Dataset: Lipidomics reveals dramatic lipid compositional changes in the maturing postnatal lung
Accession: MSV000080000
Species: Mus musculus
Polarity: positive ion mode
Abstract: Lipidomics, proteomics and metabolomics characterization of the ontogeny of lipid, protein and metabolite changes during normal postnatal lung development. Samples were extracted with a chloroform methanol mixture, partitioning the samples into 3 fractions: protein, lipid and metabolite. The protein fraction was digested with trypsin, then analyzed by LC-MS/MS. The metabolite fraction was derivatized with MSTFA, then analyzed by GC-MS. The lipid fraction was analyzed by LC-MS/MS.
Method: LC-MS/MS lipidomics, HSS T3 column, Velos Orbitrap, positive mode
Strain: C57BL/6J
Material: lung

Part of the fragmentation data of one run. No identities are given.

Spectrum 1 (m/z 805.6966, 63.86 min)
strong (>30%): 183.997
medium (5-30%): 185.005 186.026 664.598 681.645 787.705
weak (<5%): 421.481 746.638

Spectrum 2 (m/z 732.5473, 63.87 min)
strong (>30%): 184.007 715.587
medium (5-30%): 364.253 369.336 405.293 409.312 420.295 433.311 435.334 437.340 599.563 627.555 697.658 714.632
weak (<5%): 261.265 392.342 407.357 591.569

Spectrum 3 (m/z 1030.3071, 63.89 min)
strong (>30%): 237.077 238.078 239.073
medium (5-30%): 163.060 184.072 240.074
weak (<5%): 173.995 219.179 282.146 312.931 461.170 527.859 547.170 600.352 609.200 688.242 989.567

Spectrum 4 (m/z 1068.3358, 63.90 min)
strong (>30%): 306.254 433.321 462.338 842.990 886.522 1051.174
medium (5-30%): 432.155 441.198 461.294 484.247 603.661 683.560 743.591 761.631 867.783 908.163 991.228 1023.565

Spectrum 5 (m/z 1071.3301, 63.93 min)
strong (>30%): 251.947 266.945 325.000 341.211 355.010 356.063 371.034 416.083 429.068 445.191 519.155 756.660 1022.270
medium (5-30%): 341.921 430.062 772.211 993.243 1053.976

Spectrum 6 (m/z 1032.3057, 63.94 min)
strong (>30%): 184.072 237.077 238.078 239.074
medium (5-30%): 223.062 225.058 240.076 241.072
weak (<5%): 95.057 106.855 128.852 307.172 328.363 436.438 442.417 447.812 646.600 830.298

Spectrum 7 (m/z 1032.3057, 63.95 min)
strong (>30%): 983.157
weak (<5%): 237.041 239.079 981.355

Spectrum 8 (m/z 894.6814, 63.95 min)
strong (>30%): 183.971
medium (5-30%): 185.010 709.658 835.606 877.477
weak (<5%): 186.085 281.045 355.213 357.121 429.191 477.006 504.300 505.127 606.448 637.931 639.147 711.653 876.458

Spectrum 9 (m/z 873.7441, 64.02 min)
strong (>30%): 183.974 599.631 688.598 814.544 815.708 831.447 855.795
medium (5-30%): 488.327 489.388 589.674 600.532 690.842 705.684 732.772 733.659 797.790 856.702 873.735

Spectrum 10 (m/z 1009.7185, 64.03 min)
strong (>30%): 826.789 991.911 992.767
medium (5-30%): 373.361 385.116 407.221 589.531 608.314 685.566 811.794 815.715 816.446 824.883 840.541 868.667 892.952 914.758 949.654

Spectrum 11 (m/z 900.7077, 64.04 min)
strong (>30%): 184.066 759.586 841.535 842.625 857.631 882.676 900.716
medium (5-30%): 543.359 599.548 601.526 603.454 715.687 760.665 840.671 858.655 865.864 868.840 883.768

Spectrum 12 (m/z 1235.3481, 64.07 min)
strong (>30%): 828.065 828.968
medium (5-30%): 590.380 634.688 835.275 836.294 920.198 920.827 1052.018 1175.854 1187.272 1202.442 1227.108
weak (<5%): 281.075 960.788 979.354 1186.394

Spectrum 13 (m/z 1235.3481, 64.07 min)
strong (>30%): 827.579 828.366
medium (5-30%): 503.141 614.616 632.690 634.784 797.994 834.957 840.860 918.835 919.632 926.478 1160.762 1186.366 1235.332
weak (<5%): 371.272 428.905 473.556

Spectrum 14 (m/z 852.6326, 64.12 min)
strong (>30%): 184.072
medium (5-30%): 425.396 711.623
weak (<5%): 95.085 124.999 203.178

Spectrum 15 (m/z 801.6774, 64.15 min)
strong (>30%): 183.991 661.637
medium (5-30%): 184.984 784.677

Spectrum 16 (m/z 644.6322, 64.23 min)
strong (>30%): 264.251 626.646
medium (5-30%): 278.254 282.256 614.675
weak (<5%): 380.368 422.393 627.609

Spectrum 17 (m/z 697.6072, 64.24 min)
strong (>30%): 311.292 312.295
medium (5-30%): 95.084 121.099 146.981 184.072 394.299 395.302 399.337 551.496 606.544
weak (<5%): 109.100 322.237 396.310 398.332 400.336 573.483 624.774

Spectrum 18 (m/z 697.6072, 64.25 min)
strong (>30%): 311.331 573.598 678.761 679.721
medium (5-30%): 312.262 394.399 395.402 396.303 397.350 398.337 399.348 400.331 409.428 411.399 592.677 599.534 606.650 680.670

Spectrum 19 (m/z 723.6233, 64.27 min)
strong (>30%): 184.072 185.075
medium (5-30%): 186.076 439.315
weak (<5%): 95.085 109.100 123.116 124.998 146.981 187.080 315.680 341.303 383.288 423.333 424.345 425.352 603.525 618.542

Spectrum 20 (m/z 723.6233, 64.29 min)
strong (>30%): 723.627
medium (5-30%): 184.003 424.408 439.311 599.453 705.589 706.625
weak (<5%): 185.076 364.366 365.305 408.419 410.241 425.273 471.199 603.639 604.581 618.689 625.678

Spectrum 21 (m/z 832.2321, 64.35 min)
strong (>30%): 149.044 221.083 299.060 355.067 359.026
medium (5-30%): 167.054 184.072 225.041 239.093 281.049 285.008 341.016 344.974 400.982 415.034 418.993 429.086
weak (<5%): 373.077

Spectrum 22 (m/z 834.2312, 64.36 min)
strong (>30%): 149.044 221.083 239.093 281.049 285.008 299.060 355.067 356.068 357.065
medium (5-30%): 167.054 225.041 300.060 301.057 359.026 360.027 361.024 415.034 417.031

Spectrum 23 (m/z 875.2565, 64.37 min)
strong (>30%): 733.637 734.670 831.610 832.595
medium (5-30%): 601.698 751.672 752.734 815.668
weak (<5%): 184.028 575.707 636.798 692.463 816.855 856.867 857.735

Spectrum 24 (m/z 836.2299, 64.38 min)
strong (>30%): 149.044 221.083 299.059 301.056 355.068 356.068 357.065 358.066
medium (5-30%): 222.084 223.078 239.093 281.048 283.046 285.007 300.059 359.062 361.024 417.032

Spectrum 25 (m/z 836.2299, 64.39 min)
strong (>30%): 355.061 356.075 357.049 358.031
medium (5-30%): 266.944 268.971 281.028 282.045 283.046 359.046 431.090 432.062 433.147 505.099 506.169 507.178 776.632 819.099

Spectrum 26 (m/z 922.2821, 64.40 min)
strong (>30%): 237.019
medium (5-30%): 207.092 281.073 311.042 355.041 371.016 429.064 445.050 459.119 607.198
weak (<5%): 266.992 341.022 385.055 503.098 533.164 681.240 815.363 903.193

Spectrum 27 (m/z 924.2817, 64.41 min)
strong (>30%): 237.077
medium (5-30%): 223.062 238.078 239.074
weak (<5%): 149.043 163.058 184.071 224.062 225.042 299.060 311.095

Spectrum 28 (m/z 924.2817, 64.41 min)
strong (>30%): 237.016 238.023
medium (5-30%): 207.142 239.120 311.145 312.105 313.122 355.103 356.091 357.155 371.114 373.163 387.061 429.098 446.191 609.268 817.231 905.270

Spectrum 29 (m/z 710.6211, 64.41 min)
strong (>30%): 410.329 411.291 438.349 439.327 576.487 577.507 693.609
medium (5-30%): 409.335 412.312 413.341 435.362 436.343 437.339 464.441 465.374 549.554 575.560 692.612

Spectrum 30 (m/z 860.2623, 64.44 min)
strong (>30%): 184.083 355.109 801.685 817.740 841.666 842.658
medium (5-30%): 185.098 474.800 489.183 562.893 589.542 654.469 677.446 799.658 800.716 816.757 824.685 843.735

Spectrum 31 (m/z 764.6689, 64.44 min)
strong (>30%): 100.111 184.072
medium (5-30%): 185.075 186.076 640.594
weak (<5%): 124.999 146.980

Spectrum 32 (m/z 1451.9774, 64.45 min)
strong (>30%): 577.461 602.631 706.589 720.750 734.742 875.382 1393.830 1433.872
medium (5-30%): 815.750 876.569 879.390 1043.839 1092.063

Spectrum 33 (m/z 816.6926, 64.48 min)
strong (>30%): 184.055
medium (5-30%): 184.974 797.735 798.696
weak (<5%): 799.684

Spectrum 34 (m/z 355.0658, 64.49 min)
strong (>30%): 266.934
medium (5-30%): 103.067 175.049 284.905 338.987
weak (<5%): 268.906 337.176

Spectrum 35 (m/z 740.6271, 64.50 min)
strong (>30%): 599.505 616.706 681.510 722.622
medium (5-30%): 374.289 392.290 467.412 723.593
weak (<5%): 266.283 313.260 453.286 551.550 600.545 614.741 680.837 682.447 697.281 705.694

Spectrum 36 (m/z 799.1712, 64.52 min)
strong (>30%): 183.996 739.618
medium (5-30%): 184.970 615.626 629.650 738.614 740.584
weak (<5%): 378.252 390.183 406.249 614.634 616.590 657.667 780.603 781.629

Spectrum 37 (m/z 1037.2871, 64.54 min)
strong (>30%): 386.196 408.364 431.501 854.815
medium (5-30%): 387.034 412.241 428.214 432.160 460.240 484.288 599.708 800.305 811.566 853.613 907.299 949.645 977.785 1018.811

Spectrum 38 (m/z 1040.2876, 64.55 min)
strong (>30%): 355.118 386.441 414.385 415.320 745.505 782.652 815.706 856.787 963.238 981.642 991.290 1022.873
medium (5-30%): 316.291 707.418 711.273 928.041 976.175 1004.803

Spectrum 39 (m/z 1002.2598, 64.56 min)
strong (>30%): 236.979 238.104 239.005
medium (5-30%): 209.003 240.125 313.119 314.088 357.121 359.012 373.152 387.151 505.129 506.149 507.125 609.191 611.260 942.968 970.349

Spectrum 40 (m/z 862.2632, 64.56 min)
strong (>30%): 184.054 281.043 355.121 415.126 429.121 446.319 489.060 503.138 563.354 565.598 590.611 721.705 802.570 803.622 843.911 844.786
medium (5-30%): 341.095 575.639

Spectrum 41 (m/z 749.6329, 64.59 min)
strong (>30%): 184.072
medium (5-30%): 185.075
weak (<5%): 124.999

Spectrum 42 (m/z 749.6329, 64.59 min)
strong (>30%): 184.019
medium (5-30%): 185.037 364.252 365.255 385.338 386.310 608.645 731.674
weak (<5%): 185.965 389.053 511.390 625.663 626.550 690.675 720.533

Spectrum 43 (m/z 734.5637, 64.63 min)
strong (>30%): 184.006 435.305 437.309 463.372 573.490 601.501 717.616
medium (5-30%): 699.582
weak (<5%): 184.790 263.173 465.304 491.394 545.494 547.464 602.300

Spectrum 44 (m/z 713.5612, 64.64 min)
strong (>30%): 597.516 713.569
medium (5-30%): 431.304 433.342 457.313 575.529 625.556
weak (<5%): 303.286 409.333 411.380 412.365 427.454 435.333 458.268 598.560 603.535 626.504 695.571

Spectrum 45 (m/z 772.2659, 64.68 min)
strong (>30%): 149.044 184.072 221.083 225.041 239.093 295.101 299.059
medium (5-30%): 167.054 281.049 355.068 369.119
weak (<5%): 124.998 207.031 209.010 227.020 285.008 313.111 359.025

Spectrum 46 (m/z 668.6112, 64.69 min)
strong (>30%): 341.332 367.270 633.593 651.572
medium (5-30%): 313.229 369.271 395.282 650.773
weak (<5%): 311.295 339.292 632.968

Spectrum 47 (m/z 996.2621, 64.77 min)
strong (>30%): 236.970
medium (5-30%): 281.043 311.090 355.065 371.087 385.063 429.106 445.093 503.174 533.141 607.142
weak (<5%): 207.078 237.760 267.057 341.055 459.123 519.131

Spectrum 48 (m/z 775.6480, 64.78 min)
strong (>30%): 183.994 392.254 652.606
medium (5-30%): 184.982 221.002 294.993 297.074 371.145 385.200 390.213 635.616 758.542 759.323
weak (<5%): 223.041 295.984 369.097 372.147 623.468

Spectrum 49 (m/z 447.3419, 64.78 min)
strong (>30%): 141.070 289.096 307.121
medium (5-30%): 85.056 99.109 430.942
weak (<5%): 148.978 429.453

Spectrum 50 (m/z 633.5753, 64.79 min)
strong (>30%): 264.235 265.202 614.636 615.629
medium (5-30%): 282.303 293.249 321.264 349.303 368.387 369.331 559.653 602.634 603.704
weak (<5%): 247.278 267.297 275.228 377.331 392.424

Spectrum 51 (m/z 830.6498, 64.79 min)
strong (>30%): 183.999 689.629
medium (5-30%): 687.637 688.629 771.662
weak (<5%): 574.469 647.703 690.519 812.561

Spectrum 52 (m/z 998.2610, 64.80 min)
strong (>30%): 237.078
medium (5-30%): 238.078 239.074 299.059 311.096 359.027
weak (<5%): 175.153 184.071 223.062 259.727 293.368 515.155 704.769 718.136 741.599 843.882 845.789 899.984

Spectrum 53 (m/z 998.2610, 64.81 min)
strong (>30%): 236.993 239.002
medium (5-30%): 206.962 238.112 280.966 311.062 312.106 355.157 386.265 428.987 431.086 447.131 459.225 503.114 505.056 609.086 815.554 965.306

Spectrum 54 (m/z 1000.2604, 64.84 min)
strong (>30%): 237.078 238.078 239.074
medium (5-30%): 91.919 92.916 184.072 252.951 277.168 299.058 311.091 456.404 562.864 615.701 618.378 620.625 926.959
weak (<5%): 362.013

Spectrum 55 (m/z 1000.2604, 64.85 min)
strong (>30%): 237.060 238.047 239.083 816.873
medium (5-30%): 240.054 283.084 311.132 312.095 313.095 357.023 372.194 373.026 429.117 430.098 431.098 507.137 967.306 982.806

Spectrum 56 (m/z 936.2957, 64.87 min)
strong (>30%): 236.999
medium (5-30%): 206.990 311.038 340.981 355.003 371.066 385.078 429.012 445.130 459.076 607.085
weak (<5%): 266.942 281.055 503.211 519.051 533.095 681.122 755.087

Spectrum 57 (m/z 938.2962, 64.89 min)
strong (>30%): 237.077
medium (5-30%): 238.078 239.074 311.095
weak (<5%): 149.043 221.082 223.062 225.042

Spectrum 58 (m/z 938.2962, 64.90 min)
strong (>30%): 237.000 238.010
medium (5-30%): 207.081 239.028 311.048 313.135 354.983 356.176 371.152 429.028 609.162
weak (<5%): 266.971 357.058 372.103 385.191 447.007 683.161 831.169

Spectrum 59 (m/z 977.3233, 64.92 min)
strong (>30%): 879.870 912.750 918.858 944.773 958.937 960.026
medium (5-30%): 235.157 402.366 612.452 738.717 789.750 808.628 831.628 889.052 917.620 942.286 943.216 945.829

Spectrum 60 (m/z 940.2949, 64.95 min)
strong (>30%): 237.077 238.078 239.074
medium (5-30%): 240.076
weak (<5%): 221.083 223.062 225.057 241.070 311.095 312.094 313.094

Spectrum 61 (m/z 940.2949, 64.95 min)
strong (>30%): 237.027 238.025 239.017
medium (5-30%): 206.998 240.088 311.157 313.161 357.076 372.166 373.104 447.200 642.491 685.368 880.515 881.654 908.264 921.854 922.821

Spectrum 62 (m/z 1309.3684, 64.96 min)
strong (>30%): 1261.090
medium (5-30%): 267.970 281.119 355.031 356.103 429.227 430.033 489.273 504.315 681.467 691.482 698.060 734.776 815.882 1022.834 1252.004 1275.198 1292.718

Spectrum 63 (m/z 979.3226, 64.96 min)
strong (>30%): 397.217 429.229 618.672 665.478 685.575 722.822 804.698 898.876 918.808 921.724 960.832 961.976
medium (5-30%): 505.219 655.622 682.851 735.383 784.426 853.871

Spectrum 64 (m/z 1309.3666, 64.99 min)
strong (>30%): 1260.257
medium (5-30%): 355.034 401.164 430.034 504.262 577.073 696.672 1274.193
weak (<5%): 1258.586

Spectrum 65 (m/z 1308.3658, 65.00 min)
strong (>30%): 355.117 1259.299
medium (5-30%): 281.012 371.090 429.254 474.422 503.137 609.135 964.080 1243.040 1273.391
weak (<5%): 340.920 445.110 655.584 685.615 694.397 1260.137

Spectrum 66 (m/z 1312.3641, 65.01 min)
strong (>30%): 1262.532 1263.177
medium (5-30%): 373.116 429.092 430.037 505.208 600.197 1034.955 1048.610 1247.207 1277.387
weak (<5%): 357.160 433.359 448.077 503.285

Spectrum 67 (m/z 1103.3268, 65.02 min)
strong (>30%): 237.078 238.078
medium (5-30%): 223.063 239.075 311.099
weak (<5%): 101.116 185.811 196.947 225.043 312.105 415.382 502.743 519.709 547.039 563.489 629.196 664.706 1081.524

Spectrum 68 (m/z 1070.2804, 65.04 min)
strong (>30%): 236.986
medium (5-30%): 281.008 311.016 340.938 354.990 371.039 385.133 429.077 459.120 503.101 607.195 681.211
weak (<5%): 266.956 324.967 445.015 533.154 744.792 755.206

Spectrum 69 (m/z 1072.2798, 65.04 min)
strong (>30%): 237.077
medium (5-30%): 223.062 238.078 239.074 311.096
weak (<5%): 149.045 163.060 224.061 355.072

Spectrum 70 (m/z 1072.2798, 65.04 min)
strong (>30%): 237.068
medium (5-30%): 238.062 238.980 281.977 311.110 355.185 356.119 356.955 371.118 385.187 429.138 533.173 534.203 535.347 831.309
weak (<5%): 341.101 445.221 461.415

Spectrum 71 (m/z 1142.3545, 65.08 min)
strong (>30%): 341.032 355.119 371.149 445.090 503.078 903.200
medium (5-30%): 280.982 289.042 326.875 345.156 429.182 474.271 489.008 509.771 667.198 881.466 1125.745 1126.973

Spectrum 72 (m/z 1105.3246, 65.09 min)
strong (>30%): 237.077 238.078 239.074
medium (5-30%): 223.063 240.075
weak (<5%): 102.034 137.017 163.060 181.073 264.927 311.098 318.930 389.416 439.897 627.961 780.488 819.484 1003.603

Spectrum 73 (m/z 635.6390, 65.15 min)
strong (>30%): 264.267 265.270 266.273
medium (5-30%): 252.267 253.270 254.273 267.277 268.298 269.302 282.277 283.280 284.284 617.633 635.648
weak (<5%): 285.286 370.394

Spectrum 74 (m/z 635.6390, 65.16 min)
strong (>30%): 265.232 617.652
medium (5-30%): 264.209 266.235 267.244 283.255 605.640 615.663 616.689
weak (<5%): 268.253 282.258 284.240 370.374 604.649 618.600
